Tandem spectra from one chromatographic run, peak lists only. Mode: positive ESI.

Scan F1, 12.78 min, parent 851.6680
mz:851.667 int:100
mz:309.282 int:1
mz:283.266 int:1
mz:310.285 int:1
mz:284.272 int:1

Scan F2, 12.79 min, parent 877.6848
mz:877.683 int:100
mz:309.283 int:3
mz:310.287 int:2
mz:874.737 int:1
mz:875.655 int:1

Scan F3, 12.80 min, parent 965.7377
mz:965.734 int:100
mz:309.284 int:6
mz:310.282 int:5

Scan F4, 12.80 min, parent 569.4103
mz:569.408 int:100
mz:567.388 int:23

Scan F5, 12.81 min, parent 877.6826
mz:877.682 int:100
mz:310.287 int:2
mz:309.281 int:2

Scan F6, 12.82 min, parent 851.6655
mz:851.667 int:100
mz:283.267 int:1
mz:309.278 int:1
mz:310.285 int:1
mz:284.268 int:1

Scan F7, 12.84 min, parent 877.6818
mz:877.682 int:100
mz:309.283 int:2
mz:310.287 int:2

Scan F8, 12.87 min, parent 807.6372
mz:807.638 int:100
mz:284.269 int:1
mz:309.291 int:1
mz:805.529 int:1
mz:310.283 int:1
mz:804.054 int:1
mz:283.265 int:1
mz:804.323 int:1

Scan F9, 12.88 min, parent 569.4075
mz:569.405 int:100
mz:567.390 int:20

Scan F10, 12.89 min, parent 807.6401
mz:807.638 int:100
mz:283.265 int:1
mz:309.279 int:1
mz:284.268 int:1

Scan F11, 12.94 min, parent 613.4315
mz:613.434 int:100
mz:611.418 int:21

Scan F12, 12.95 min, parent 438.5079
mz:438.508 int:100
mz:437.241 int:29
mz:438.243 int:8
mz:437.158 int:2

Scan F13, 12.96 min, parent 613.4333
mz:613.433 int:100
mz:611.416 int:18
mz:331.171 int:2

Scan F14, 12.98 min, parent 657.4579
mz:657.458 int:100
mz:655.445 int:20
mz:655.616 int:6
mz:655.356 int:2

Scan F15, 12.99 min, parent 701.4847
mz:701.486 int:100
mz:699.473 int:25
mz:698.451 int:2
mz:698.952 int:2

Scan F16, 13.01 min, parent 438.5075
mz:438.507 int:100
mz:270.311 int:2

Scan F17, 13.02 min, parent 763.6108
mz:763.609 int:100
mz:761.502 int:2
mz:759.857 int:2
mz:760.188 int:2
mz:760.525 int:2
mz:164.011 int:2
mz:184.076 int:1
mz:723.500 int:1
mz:761.192 int:1
mz:625.524 int:1

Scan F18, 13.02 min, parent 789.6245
mz:789.626 int:100
mz:787.519 int:2
mz:184.077 int:1
mz:310.285 int:1
mz:309.280 int:1

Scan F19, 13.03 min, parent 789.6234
mz:789.624 int:100
mz:787.515 int:1
mz:309.279 int:1
mz:184.074 int:1

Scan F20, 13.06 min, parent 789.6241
mz:789.624 int:100
mz:310.283 int:1
mz:787.521 int:1
mz:184.075 int:1
mz:309.282 int:1

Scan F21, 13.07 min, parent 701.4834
mz:701.483 int:100
mz:699.468 int:26
mz:184.073 int:10
mz:698.486 int:3

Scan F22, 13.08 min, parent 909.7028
mz:909.702 int:100
mz:309.283 int:5
mz:907.694 int:4
mz:298.286 int:3
mz:855.867 int:3
mz:740.520 int:2
mz:310.288 int:2
mz:906.643 int:2
mz:577.518 int:2
mz:697.479 int:2

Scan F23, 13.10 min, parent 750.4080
mz:709.382 int:100
mz:711.381 int:48
mz:710.385 int:48
mz:712.384 int:21

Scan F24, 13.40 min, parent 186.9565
mz:145.089 int:100
mz:160.077 int:16
mz:173.084 int:16
mz:118.968 int:14
mz:116.972 int:12
mz:90.948 int:11
mz:136.952 int:11
mz:144.080 int:10
mz:174.091 int:9
mz:148.078 int:9

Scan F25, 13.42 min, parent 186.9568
mz:145.088 int:100
mz:118.944 int:20
mz:173.084 int:19
mz:116.975 int:15
mz:144.079 int:14
mz:160.076 int:13
mz:136.954 int:13
mz:118.968 int:12
mz:133.052 int:11
mz:174.088 int:11

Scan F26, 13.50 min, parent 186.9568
mz:145.089 int:100
mz:174.093 int:18
mz:118.942 int:17
mz:173.084 int:17
mz:144.081 int:15
mz:136.952 int:12
mz:146.089 int:12
mz:160.077 int:11
mz:146.062 int:8
mz:118.968 int:7

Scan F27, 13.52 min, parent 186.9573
mz:145.089 int:100
mz:160.076 int:17
mz:118.945 int:14
mz:174.091 int:14
mz:148.077 int:13
mz:144.080 int:12
mz:173.083 int:11
mz:116.973 int:8
mz:146.063 int:7
mz:113.963 int:7

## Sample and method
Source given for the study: food metagenome
Instrument: maXis
Study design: Untargeted LC-MS/MS metabolomics of non-fermented liquid foods and beverages such as sauces, juices, milks and sodas, from the Global FoodOmics project. Samples are ethanol extracts of diverse food items, with blanks and a standard mix as controls.
Extract: ethanol
Method: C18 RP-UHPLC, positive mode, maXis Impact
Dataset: GFOP - Food - Plate8 normalLQ
